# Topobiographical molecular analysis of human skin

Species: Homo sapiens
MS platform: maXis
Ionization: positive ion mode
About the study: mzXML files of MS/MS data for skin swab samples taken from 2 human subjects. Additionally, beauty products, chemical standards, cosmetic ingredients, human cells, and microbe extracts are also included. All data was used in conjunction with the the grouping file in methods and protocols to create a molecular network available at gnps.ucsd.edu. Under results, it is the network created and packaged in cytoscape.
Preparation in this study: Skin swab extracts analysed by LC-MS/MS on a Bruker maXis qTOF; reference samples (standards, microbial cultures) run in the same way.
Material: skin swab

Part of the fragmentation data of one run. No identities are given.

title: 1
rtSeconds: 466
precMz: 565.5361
x: [95.088, 97.065, 107.087, 111.115, 121.101, 135.115, 149.136, 153.130, 157.121, 163.148, 165.165, 167.142, 171.136, 199.169, 200.172, 209.193, 210.192, 213.186, 227.202, 247.242, 248.240, 263.237, 265.252, 266.256, 283.264, 284.270, 285.275, 309.278, 310.282, 529.499, 530.499, 547.418, 547.507, 548.421, 548.509, 551.438]
intensity: [2, 4, 3, 2, 5, 4, 3, 4, 2, 7, 3, 4, 2, 2, 2, 2, 3, 4, 3, 19, 3, 3, 100, 21, 35, 8, 4, 23, 14, 10, 4, 7, 8, 6, 5, 3]

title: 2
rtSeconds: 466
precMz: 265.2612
x: [95.087, 97.101, 98.106, 107.087, 109.102, 111.088, 111.119, 113.093, 121.098, 135.114, 139.112, 140.040, 149.132, 151.151, 152.149, 163.148, 165.166, 167.104, 177.160, 179.186, 191.180, 207.212, 210.190, 224.129, 247.243, 248.247]
intensity: [35, 16, 17, 33, 62, 17, 36, 17, 16, 32, 16, 18, 35, 81, 16, 26, 18, 19, 30, 19, 30, 17, 23, 16, 100, 65]

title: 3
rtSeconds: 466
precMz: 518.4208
x: [105.073, 107.084, 125.096, 126.097, 147.129, 157.118, 172.103, 177.090, 189.113, 199.124, 227.128, 228.131, 229.137, 243.124, 244.127, 245.138, 246.142, 247.142, 257.237, 309.278, 310.284, 313.274, 314.276, 315.274, 344.259, 436.228, 457.367, 459.355, 481.345, 483.368, 484.374, 485.376, 503.397, 504.387, 515.345, 515.381]
intensity: [3, 4, 4, 3, 4, 6, 5, 4, 4, 4, 64, 10, 3, 6, 4, 100, 20, 5, 3, 52, 7, 92, 24, 9, 4, 5, 4, 4, 10, 85, 20, 6, 15, 3, 4, 6]

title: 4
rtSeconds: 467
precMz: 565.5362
x: [96.088, 109.099, 113.134, 115.081, 121.100, 123.115, 125.096, 135.117, 143.108, 149.132, 150.135, 163.149, 167.142, 181.156, 185.153, 191.182, 195.175, 205.117, 205.151, 213.183, 227.204, 247.241, 265.253, 266.256, 272.214, 283.264, 284.270, 285.273, 309.280, 310.279, 337.319, 347.776, 529.500, 530.504, 547.506, 548.507]
intensity: [5, 8, 6, 5, 6, 8, 10, 7, 9, 8, 5, 8, 7, 10, 8, 5, 10, 5, 5, 5, 12, 25, 75, 19, 6, 100, 12, 7, 21, 12, 5, 6, 17, 11, 10, 5]

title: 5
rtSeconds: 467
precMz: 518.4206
x: [95.086, 105.070, 107.085, 111.117, 121.103, 123.082, 125.099, 126.104, 151.103, 153.087, 173.151, 187.088, 205.174, 213.135, 227.127, 243.121, 244.125, 244.183, 245.139, 246.140, 247.140, 257.273, 309.279, 310.283, 313.275, 314.276, 321.176, 481.351, 482.397, 483.367, 484.372, 497.345, 500.369, 503.393, 504.396, 515.374]
intensity: [9, 9, 12, 9, 10, 18, 17, 9, 9, 8, 8, 8, 8, 8, 77, 50, 14, 9, 67, 23, 14, 10, 97, 14, 100, 23, 9, 26, 9, 48, 16, 14, 9, 22, 10, 14]

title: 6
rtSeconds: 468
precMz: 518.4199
x: [95.089, 98.106, 107.084, 111.119, 125.096, 126.098, 137.093, 151.071, 171.099, 184.111, 189.112, 191.101, 227.128, 228.133, 240.238, 243.124, 244.126, 245.139, 246.141, 246.179, 247.143, 291.148, 299.061, 309.275, 313.273, 314.277, 314.367, 315.280, 323.314, 373.327, 481.351, 482.360, 483.368, 484.371, 503.402, 516.444]
intensity: [3, 3, 3, 3, 10, 3, 4, 3, 5, 3, 3, 3, 61, 15, 7, 14, 6, 98, 16, 4, 3, 3, 3, 11, 100, 15, 3, 6, 3, 3, 12, 7, 44, 14, 5, 3]

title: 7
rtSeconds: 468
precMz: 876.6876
x: [121.065, 131.071, 133.086, 134.088, 142.075, 177.114, 210.044, 225.259, 250.154, 259.110, 273.159, 279.196, 309.202, 313.307, 313.332, 321.172, 323.224, 357.179, 365.136, 367.141, 367.205, 441.286, 465.321, 484.373, 507.273, 509.281, 521.351, 534.442, 642.446, 843.583, 857.621, 859.640, 860.637, 861.636, 873.521, 874.573]
intensity: [19, 21, 21, 27, 20, 23, 19, 19, 24, 20, 24, 22, 30, 28, 22, 20, 21, 26, 19, 19, 28, 20, 27, 20, 20, 24, 22, 24, 23, 27, 20, 100, 47, 23, 27, 36]

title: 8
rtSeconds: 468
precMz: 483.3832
x: [121.067, 123.119, 133.072, 137.098, 141.112, 143.067, 155.180, 184.106, 189.115, 191.184, 204.082, 225.101, 227.123, 228.134, 233.090, 239.139, 239.185, 239.235, 240.244, 254.249, 262.156, 263.151, 265.152, 275.101, 301.276, 311.290, 319.073, 338.275, 351.300, 362.224, 364.187, 446.362, 449.299, 460.780, 467.366, 481.352]
intensity: [12, 10, 13, 10, 22, 10, 10, 11, 25, 11, 12, 10, 37, 10, 10, 10, 11, 10, 9, 11, 9, 10, 14, 12, 11, 10, 10, 10, 11, 9, 11, 10, 11, 11, 11, 100]

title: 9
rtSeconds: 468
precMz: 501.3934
x: [91.052, 97.103, 105.069, 123.079, 125.096, 131.073, 149.135, 157.121, 163.083, 171.104, 172.104, 189.113, 189.163, 227.128, 228.133, 243.121, 245.139, 246.142, 255.226, 261.191, 289.853, 307.269, 313.273, 314.277, 315.280, 380.348, 446.303, 470.269, 481.184, 481.352, 483.368, 484.369, 485.376, 498.358, 499.344, 499.381]
intensity: [3, 4, 4, 7, 11, 3, 3, 4, 5, 9, 3, 4, 5, 83, 13, 7, 84, 13, 4, 4, 4, 4, 100, 22, 7, 4, 4, 4, 4, 9, 52, 18, 6, 4, 5, 5]

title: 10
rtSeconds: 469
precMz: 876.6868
x: [115.111, 117.093, 133.087, 137.070, 151.111, 177.114, 187.025, 187.137, 213.095, 221.136, 222.138, 225.258, 234.154, 245.070, 265.167, 269.824, 309.195, 313.309, 321.215, 339.198, 353.218, 421.351, 468.351, 523.353, 524.418, 529.316, 535.405, 594.487, 859.638, 860.641, 861.640, 872.506, 872.631, 874.493, 874.620, 875.086]
intensity: [10, 13, 15, 11, 12, 29, 13, 10, 11, 22, 11, 13, 14, 14, 11, 10, 17, 29, 11, 10, 29, 12, 12, 15, 11, 12, 16, 10, 100, 37, 27, 12, 11, 11, 11, 11]

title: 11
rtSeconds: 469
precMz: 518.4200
x: [97.105, 101.060, 107.084, 109.099, 123.080, 125.099, 151.073, 169.080, 189.108, 191.181, 227.129, 228.128, 229.131, 231.061, 243.122, 244.127, 245.137, 246.145, 249.155, 267.150, 313.163, 313.272, 314.274, 362.932, 377.316, 481.352, 482.356, 483.368, 484.372, 485.373, 494.838, 498.412, 499.262, 507.497, 515.351, 516.467]
intensity: [5, 5, 9, 5, 15, 9, 5, 5, 6, 6, 67, 14, 12, 5, 25, 14, 98, 17, 5, 5, 6, 100, 20, 5, 6, 61, 25, 83, 16, 10, 5, 6, 6, 6, 9, 5]

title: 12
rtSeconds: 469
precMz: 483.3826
x: [95.087, 108.090, 131.087, 139.011, 141.118, 169.091, 171.100, 171.135, 189.109, 193.097, 195.099, 195.141, 197.190, 203.125, 203.157, 213.135, 214.915, 219.136, 226.182, 227.132, 235.202, 241.182, 267.153, 321.211, 386.651, 393.354, 431.354, 442.862, 445.369, 447.362, 457.363, 467.383, 468.368, 476.276, 481.301, 481.360]
intensity: [24, 24, 22, 19, 39, 18, 48, 19, 38, 21, 24, 18, 18, 18, 18, 22, 18, 21, 18, 54, 18, 18, 18, 20, 18, 20, 32, 20, 18, 26, 18, 39, 31, 23, 19, 100]

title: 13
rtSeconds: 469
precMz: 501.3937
x: [107.083, 123.082, 125.057, 125.098, 133.102, 135.078, 147.122, 171.109, 190.091, 197.185, 201.127, 209.121, 218.154, 227.128, 228.131, 239.235, 243.123, 244.120, 245.138, 246.142, 313.275, 313.321, 314.275, 315.280, 353.241, 364.267, 371.187, 388.303, 407.280, 423.304, 459.351, 463.417, 481.353, 482.359, 483.368, 484.371]
intensity: [21, 14, 8, 13, 8, 8, 8, 8, 7, 10, 8, 8, 8, 67, 14, 8, 13, 9, 48, 16, 83, 8, 13, 11, 10, 8, 8, 9, 7, 7, 7, 11, 32, 32, 100, 27]

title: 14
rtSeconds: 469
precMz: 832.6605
x: [97.034, 155.126, 159.161, 182.096, 198.866, 219.121, 225.223, 227.134, 245.063, 263.051, 263.151, 265.172, 298.738, 307.161, 308.232, 313.163, 313.306, 321.170, 357.335, 410.336, 439.404, 442.272, 461.266, 494.347, 507.443, 521.346, 522.348, 573.370, 574.353, 591.358, 728.522, 799.596, 815.612, 816.617, 817.616, 830.590]
intensity: [18, 17, 19, 17, 17, 25, 20, 24, 18, 20, 22, 33, 22, 20, 20, 19, 28, 22, 18, 21, 22, 21, 22, 19, 18, 51, 42, 21, 24, 27, 20, 18, 100, 69, 30, 31]

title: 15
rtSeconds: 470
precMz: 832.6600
x: [102.890, 115.075, 119.067, 125.102, 133.086, 134.088, 161.117, 177.110, 183.085, 215.111, 219.128, 221.136, 227.124, 251.054, 265.162, 267.182, 269.726, 293.204, 309.206, 313.307, 314.318, 324.190, 337.108, 361.158, 483.349, 487.344, 491.381, 521.356, 523.357, 607.903, 727.565, 799.588, 815.610, 816.612, 817.607, 830.092]
intensity: [8, 8, 9, 9, 20, 8, 8, 18, 8, 8, 8, 13, 9, 15, 9, 10, 11, 8, 10, 9, 11, 9, 11, 9, 9, 8, 8, 13, 25, 9, 9, 8, 100, 56, 10, 9]

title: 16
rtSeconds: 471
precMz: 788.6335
x: [111.119, 117.089, 133.087, 135.101, 163.075, 175.099, 177.112, 219.145, 223.160, 225.261, 254.138, 266.167, 313.307, 328.205, 337.098, 338.101, 353.225, 357.335, 365.136, 371.238, 381.298, 401.358, 402.364, 475.330, 485.300, 531.283, 547.337, 551.457, 597.404, 735.731, 771.582, 772.583, 773.593, 785.507, 785.563, 786.548]
intensity: [9, 6, 30, 7, 6, 10, 27, 8, 6, 8, 7, 6, 19, 6, 7, 6, 13, 21, 20, 6, 8, 11, 7, 9, 6, 7, 19, 7, 6, 6, 100, 46, 21, 10, 10, 7]

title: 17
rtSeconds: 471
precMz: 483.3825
x: [91.056, 93.070, 95.087, 103.053, 107.088, 109.098, 127.008, 133.088, 135.082, 137.063, 139.154, 141.113, 144.099, 157.101, 161.083, 171.104, 189.113, 197.190, 202.101, 209.114, 213.115, 219.213, 227.130, 241.256, 265.106, 276.819, 336.724, 348.210, 357.363, 363.304, 435.361, 436.369, 445.307, 449.371, 463.379, 481.367]
intensity: [14, 15, 14, 15, 30, 15, 14, 18, 16, 17, 14, 49, 15, 14, 16, 15, 26, 14, 14, 23, 16, 14, 25, 14, 14, 14, 18, 18, 19, 16, 23, 34, 18, 16, 24, 100]

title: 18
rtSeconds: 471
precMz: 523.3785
x: [105.065, 131.073, 145.015, 193.160, 200.873, 205.188, 211.128, 227.124, 245.136, 283.177, 299.264, 309.186, 309.285, 321.322, 322.099, 324.090, 329.301, 337.147, 339.290, 346.228, 364.293, 369.297, 426.329, 463.806, 478.183, 479.390, 480.401, 481.149, 481.415, 486.363, 489.354, 507.419, 508.364, 509.395, 520.419, 521.345]
intensity: [29, 26, 29, 34, 30, 29, 29, 49, 93, 30, 33, 34, 33, 30, 33, 27, 36, 30, 21, 26, 29, 27, 32, 27, 26, 25, 33, 26, 26, 22, 48, 47, 23, 48, 26, 100]

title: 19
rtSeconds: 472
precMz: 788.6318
x: [118.095, 121.103, 133.091, 150.135, 177.108, 181.043, 185.122, 221.148, 226.239, 233.172, 236.062, 236.178, 251.142, 265.165, 278.061, 309.191, 309.284, 313.261, 313.308, 314.325, 323.192, 357.340, 387.324, 398.231, 425.332, 433.348, 447.299, 448.322, 450.328, 459.279, 609.423, 765.449, 771.584, 772.582, 773.609, 785.580]
intensity: [19, 22, 39, 16, 34, 19, 17, 17, 16, 20, 16, 20, 16, 28, 21, 27, 16, 17, 33, 16, 19, 28, 16, 20, 17, 19, 17, 20, 19, 19, 18, 20, 100, 34, 27, 19]

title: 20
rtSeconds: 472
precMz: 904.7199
x: [91.052, 115.109, 117.092, 133.070, 163.075, 173.153, 231.192, 233.169, 259.209, 274.113, 289.239, 290.234, 308.256, 345.204, 347.285, 355.247, 397.343, 406.294, 408.308, 465.328, 490.382, 495.364, 528.428, 530.281, 534.828, 566.376, 599.421, 613.647, 634.412, 654.332, 677.460, 778.286, 886.590, 887.675, 901.386, 902.571]
intensity: [15, 17, 16, 16, 18, 65, 100, 18, 17, 19, 18, 17, 15, 19, 15, 15, 15, 16, 17, 18, 15, 24, 15, 16, 17, 15, 17, 16, 17, 18, 15, 18, 15, 30, 15, 15]

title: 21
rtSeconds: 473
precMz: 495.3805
x: [107.084, 125.093, 131.003, 143.089, 163.068, 173.114, 177.161, 179.178, 191.151, 199.127, 205.105, 207.100, 213.040, 215.181, 217.016, 239.141, 251.054, 276.227, 280.223, 285.265, 318.182, 319.159, 338.664, 379.263, 382.324, 393.318, 406.294, 424.258, 439.321, 457.369, 460.381, 464.316, 470.652, 476.294, 492.859, 493.349]
intensity: [58, 54, 49, 49, 49, 44, 49, 49, 54, 47, 49, 54, 49, 49, 51, 56, 100, 51, 54, 58, 54, 51, 58, 65, 47, 51, 47, 49, 49, 58, 47, 58, 47, 56, 47, 74]

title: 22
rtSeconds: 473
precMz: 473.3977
x: [91.052, 95.087, 97.103, 112.121, 138.133, 139.095, 143.098, 149.065, 150.137, 153.091, 188.153, 195.096, 207.175, 217.144, 218.148, 239.235, 240.241, 257.266, 290.189, 313.271, 314.276, 323.192, 327.089, 331.277, 399.283, 402.316, 413.375, 419.227, 419.500, 428.351, 431.356, 455.374, 455.473, 456.375, 457.360, 458.389]
intensity: [5, 4, 8, 4, 4, 4, 4, 4, 4, 4, 4, 5, 4, 38, 12, 14, 7, 5, 4, 35, 15, 4, 4, 5, 4, 4, 5, 4, 4, 4, 4, 100, 7, 30, 4, 4]

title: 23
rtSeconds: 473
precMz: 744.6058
x: [89.062, 117.088, 125.136, 133.086, 134.091, 174.165, 177.112, 214.153, 221.136, 233.179, 239.161, 265.161, 298.731, 309.193, 310.194, 313.309, 315.313, 337.104, 353.220, 357.333, 358.339, 365.140, 397.240, 446.392, 459.274, 489.127, 489.419, 503.308, 504.316, 505.310, 718.409, 727.556, 728.559, 729.561, 742.543]
intensity: [3, 4, 3, 20, 6, 3, 9, 4, 6, 3, 3, 3, 3, 6, 4, 14, 5, 4, 7, 3, 5, 3, 4, 3, 4, 2, 2, 5, 2, 4, 2, 100, 32, 9, 4]

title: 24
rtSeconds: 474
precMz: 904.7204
x: [115.113, 117.089, 157.101, 167.078, 173.151, 174.149, 175.131, 185.132, 231.193, 231.230, 232.211, 233.172, 289.231, 292.248, 305.234, 333.252, 351.214, 352.229, 365.135, 367.107, 407.312, 449.326, 451.323, 457.257, 497.447, 523.376, 540.443, 548.358, 634.101, 828.595, 841.124, 887.668, 888.655, 889.656, 901.621, 902.656]
intensity: [100, 69, 37, 40, 93, 34, 34, 48, 53, 34, 35, 34, 60, 34, 34, 34, 37, 42, 45, 35, 55, 52, 34, 35, 35, 45, 35, 35, 37, 39, 35, 71, 73, 47, 48, 35]

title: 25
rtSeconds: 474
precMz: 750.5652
x: [128.960, 129.994, 173.151, 175.141, 177.116, 195.124, 196.131, 233.166, 267.218, 269.720, 293.156, 314.275, 323.142, 327.664, 339.103, 342.185, 347.228, 363.220, 365.137, 366.147, 407.336, 422.368, 437.218, 439.350, 448.978, 475.255, 483.375, 538.440, 645.224, 700.094, 713.552, 714.487, 730.565, 746.590, 747.339, 747.598]
intensity: [35, 35, 34, 37, 32, 37, 31, 32, 32, 53, 35, 32, 37, 32, 34, 43, 32, 32, 66, 46, 31, 31, 32, 31, 32, 46, 32, 31, 34, 43, 41, 50, 40, 100, 43, 69]

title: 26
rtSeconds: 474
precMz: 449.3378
x: [95.089, 109.102, 112.988, 127.145, 135.121, 149.135, 171.119, 173.130, 175.134, 179.085, 195.120, 202.138, 225.928, 231.206, 244.149, 245.213, 247.153, 280.217, 280.280, 289.234, 303.230, 304.238, 311.202, 327.305, 337.143, 383.328, 400.336, 409.297, 412.360, 424.016, 431.314, 431.384, 433.212, 433.344, 433.381, 434.466]
intensity: [48, 55, 43, 45, 50, 52, 50, 55, 61, 70, 48, 57, 43, 43, 43, 50, 52, 50, 48, 100, 43, 48, 43, 59, 57, 48, 43, 59, 43, 50, 43, 48, 64, 45, 68, 48]

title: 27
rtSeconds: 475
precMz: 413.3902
x: [107.086, 119.084, 131.084, 147.115, 151.106, 151.155, 158.102, 159.118, 169.099, 185.130, 191.139, 199.147, 201.168, 215.175, 217.160, 227.174, 229.197, 230.194, 241.196, 247.245, 253.198, 255.208, 261.260, 267.211, 276.273, 297.256, 313.280, 379.334, 395.368, 396.370, 396.417, 397.346, 397.375, 398.425, 411.311, 411.361]
intensity: [6, 8, 7, 10, 6, 8, 10, 11, 10, 11, 10, 14, 10, 7, 9, 11, 11, 7, 10, 6, 7, 11, 9, 6, 7, 11, 11, 7, 100, 32, 9, 7, 7, 10, 12, 41]

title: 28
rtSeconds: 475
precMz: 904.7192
x: [109.103, 115.115, 135.119, 169.114, 173.155, 174.154, 175.134, 231.196, 232.199, 281.172, 303.070, 347.278, 348.225, 381.240, 396.198, 441.360, 448.368, 451.308, 461.334, 465.323, 481.367, 514.886, 521.367, 541.622, 553.424, 562.389, 591.438, 616.960, 633.505, 649.444, 724.572, 747.474, 819.167, 887.660, 888.686, 902.685]
intensity: [30, 29, 22, 26, 58, 44, 23, 44, 46, 29, 22, 37, 22, 23, 22, 27, 23, 26, 41, 23, 23, 27, 24, 23, 22, 22, 22, 22, 26, 26, 23, 27, 24, 44, 46, 100]

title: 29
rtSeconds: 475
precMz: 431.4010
x: [105.071, 107.088, 109.095, 111.117, 119.085, 129.064, 133.104, 135.115, 159.115, 163.116, 171.124, 174.138, 175.116, 177.129, 185.138, 187.172, 195.124, 206.160, 210.115, 213.165, 217.165, 236.157, 243.171, 261.242, 271.250, 300.259, 365.140, 370.367, 389.043, 390.374, 393.343, 395.365, 396.365, 411.324, 413.378, 414.381]
intensity: [5, 6, 6, 6, 5, 6, 6, 7, 6, 6, 6, 6, 6, 6, 6, 6, 6, 6, 6, 7, 6, 6, 6, 7, 7, 7, 6, 6, 6, 8, 6, 27, 14, 7, 100, 31]

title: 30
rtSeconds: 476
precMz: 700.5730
x: [105.083, 111.112, 118.082, 133.088, 141.159, 177.115, 178.111, 205.159, 207.109, 221.136, 241.142, 243.165, 261.104, 265.160, 289.224, 313.268, 317.164, 337.106, 338.112, 353.216, 372.229, 377.194, 387.183, 407.300, 419.284, 427.239, 445.121, 445.245, 456.301, 459.282, 460.274, 463.378, 542.447, 683.523, 684.527, 698.519]
intensity: [14, 14, 14, 17, 13, 24, 13, 13, 13, 18, 13, 13, 13, 20, 13, 26, 15, 47, 24, 14, 18, 13, 13, 14, 13, 14, 13, 13, 19, 23, 20, 13, 24, 100, 14, 14]

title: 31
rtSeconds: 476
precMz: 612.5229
x: [95.083, 117.090, 133.085, 134.093, 141.112, 162.976, 169.198, 177.113, 201.166, 203.020, 221.141, 249.132, 265.162, 283.172, 293.759, 306.252, 313.309, 314.310, 327.201, 328.230, 353.212, 357.336, 358.340, 371.227, 372.230, 402.370, 463.390, 507.450, 509.375, 551.336, 551.450, 577.471, 595.477, 596.481, 597.487, 599.495]
intensity: [4, 2, 14, 2, 3, 2, 2, 4, 2, 2, 8, 2, 9, 4, 2, 2, 13, 6, 4, 2, 3, 12, 4, 17, 2, 2, 4, 3, 2, 2, 6, 3, 100, 41, 9, 3]

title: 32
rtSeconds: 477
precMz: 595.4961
x: [119.089, 131.072, 133.085, 141.164, 155.178, 161.122, 170.997, 177.113, 178.112, 183.211, 189.059, 199.127, 221.140, 222.148, 265.165, 269.284, 312.333, 313.309, 313.356, 314.312, 327.200, 353.213, 353.241, 357.337, 371.229, 372.226, 373.220, 375.208, 412.372, 463.400, 507.427, 551.438, 553.426, 578.506, 592.496, 593.399]
intensity: [17, 33, 66, 18, 17, 17, 17, 59, 18, 23, 17, 19, 47, 28, 21, 28, 20, 59, 19, 39, 40, 34, 19, 39, 100, 32, 28, 17, 17, 21, 35, 29, 19, 23, 20, 30]

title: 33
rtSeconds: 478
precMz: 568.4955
x: [133.086, 177.112, 195.123, 221.137, 225.257, 265.167, 269.283, 283.172, 309.189, 313.309, 314.316, 327.201, 328.207, 329.211, 357.336, 358.340, 420.368, 463.393, 507.429, 551.451, 552.455, 553.456, 554.460]
intensity: [18, 11, 2, 8, 3, 2, 3, 3, 4, 10, 3, 27, 5, 3, 9, 3, 2, 2, 2, 100, 42, 6, 3]

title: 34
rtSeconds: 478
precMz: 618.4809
x: [101.062, 109.101, 110.030, 122.104, 134.093, 156.086, 157.116, 169.099, 171.101, 189.122, 203.125, 221.139, 241.176, 296.208, 301.062, 305.244, 307.227, 318.184, 327.244, 327.276, 328.284, 330.962, 349.886, 355.209, 355.790, 361.200, 377.805, 386.354, 393.243, 549.340, 594.255, 598.487, 601.459, 611.334, 614.513, 616.082]
intensity: [43, 49, 41, 45, 41, 41, 45, 47, 51, 51, 41, 41, 49, 45, 51, 49, 43, 53, 43, 45, 49, 45, 61, 49, 43, 45, 57, 43, 43, 43, 43, 100, 65, 45, 78, 45]

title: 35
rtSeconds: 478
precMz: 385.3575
x: [105.072, 117.071, 119.088, 123.115, 131.085, 132.889, 145.102, 147.117, 158.112, 159.116, 161.134, 163.144, 170.111, 173.133, 177.126, 181.158, 199.141, 205.168, 207.215, 213.161, 217.157, 219.216, 220.211, 231.173, 241.194, 242.100, 255.202, 273.251, 285.174, 300.266, 325.294, 366.300, 367.337, 368.340, 369.343, 383.310]
intensity: [14, 20, 8, 8, 13, 9, 14, 7, 8, 30, 11, 8, 8, 17, 10, 8, 10, 7, 8, 13, 13, 7, 9, 8, 15, 8, 9, 7, 8, 7, 10, 8, 100, 23, 9, 16]

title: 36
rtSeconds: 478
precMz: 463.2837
x: [109.099, 125.048, 131.080, 139.145, 145.103, 149.024, 151.113, 177.112, 209.077, 213.164, 216.182, 227.143, 230.070, 247.169, 265.178, 297.283, 333.310, 356.135, 360.218, 361.328, 362.315, 367.339, 383.312, 384.318, 385.317, 393.275, 417.345, 419.276, 421.348, 427.327, 441.829, 443.354, 444.331, 445.367, 449.354, 460.225]
intensity: [6, 7, 7, 6, 6, 6, 7, 7, 6, 7, 7, 7, 6, 7, 7, 8, 6, 6, 6, 9, 7, 6, 100, 37, 13, 6, 6, 7, 6, 5, 7, 7, 5, 10, 7, 7]

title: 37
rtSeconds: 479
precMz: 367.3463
x: [95.087, 111.119, 133.101, 145.099, 325.184, 332.164, 365.136, 365.283]
intensity: [2, 2, 5, 3, 2, 2, 100, 3]

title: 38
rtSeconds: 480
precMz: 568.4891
x: [125.093, 126.102, 133.087, 135.103, 142.939, 154.164, 155.086, 177.112, 183.114, 196.128, 201.133, 209.157, 222.140, 225.263, 237.258, 264.265, 265.166, 283.178, 283.264, 285.288, 301.211, 311.301, 312.726, 313.308, 314.311, 327.200, 327.348, 357.334, 429.289, 523.431, 528.297, 551.452, 552.455, 565.345, 565.409, 566.542]
intensity: [4, 4, 25, 5, 4, 5, 5, 21, 5, 5, 5, 5, 5, 9, 4, 5, 7, 6, 10, 4, 5, 5, 6, 8, 4, 37, 4, 6, 4, 4, 4, 100, 53, 4, 5, 4]

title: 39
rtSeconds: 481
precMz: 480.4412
x: [133.086, 177.113, 221.137, 239.149, 313.309, 357.336, 463.400, 464.403, 465.404]
intensity: [13, 5, 3, 17, 7, 3, 100, 20, 4]

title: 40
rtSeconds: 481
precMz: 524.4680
x: [117.091, 133.086, 155.178, 177.113, 225.257, 229.144, 265.164, 269.282, 283.174, 284.177, 313.309, 314.314, 337.277, 357.335, 358.345, 363.338, 463.398, 507.425, 508.428, 509.432, 521.346, 522.364]
intensity: [2, 13, 2, 8, 4, 2, 4, 4, 26, 7, 8, 3, 3, 11, 2, 2, 3, 100, 36, 6, 3, 2]
